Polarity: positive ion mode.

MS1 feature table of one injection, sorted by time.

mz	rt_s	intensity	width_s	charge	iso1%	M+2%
577.402	1020	2.0e1	5	-	-	-
691.684	1020	1.9e1	4	-	-	-
746.572	1020	1.1e1	4	-	-	-
560.509	1021	3.6e1	3	-	-	-
537.511	1021	2.6e1	5	-	-	-
633.625	1021	2.5e1	4	-	-	-
105.955	1021	9.1e0	5	-	-	-
672.644	1021	3.2e1	7	-	-	-
570.585	1021	2.7e1	4	-	-	-
630.589	1022	4.2e1	16	-	-	-
553.543	1022	2.9e1	6	-	-	-
952.568	1022	2.5e1	4	-	-	-
712.654	1022	1.9e1	6	-	-	-
459.334	1022	1.7e1	6	-	-	-
158.964	1022	1.5e1	7	-	-	-
588.532	1022	4.6e1	2	-	-	-
644.601	1022	3.6e1	3	-	-	-
415.299	1022	2.5e1	6	-	-	-
605.429	1022	2.2e1	4	-	-	-
541.420	1022	1.7e1	4	-	-	-
267.178	1022	1.5e1	2	-	-	-
136.022	1022	1.4e1	16	-	-	-
146.979	1023	3.8e1	5	-	-	-
587.533	1023	3.0e1	4	-	-	-
951.555	1023	2.5e1	4	-	-	-
501.364	1023	1.9e1	4	-	-	-
548.512	1023	4.7e1	5	-	-	-
663.467	1023	3.2e1	6	-	-	-
619.438	1023	2.9e1	5	-	-	-
962.548	1023	2.3e1	3	-	-	-
539.523	1023	2.3e1	4	-	-	-
438.382	1023	1.5e1	4	-	-	-
429.306	1024	4.0e1	5	-	-	-
619.594	1024	3.3e1	5	-	-	-
555.562	1024	2.6e1	4	-	-	-
659.626	1024	2.2e1	4	-	-	-
468.383	1024	1.7e1	8	-	-	-
550.523	1024	4.7e1	9	-	-	-
660.640	1024	4.4e1	5	-	-	-
487.366	1024	3.0e1	4	-	-	-
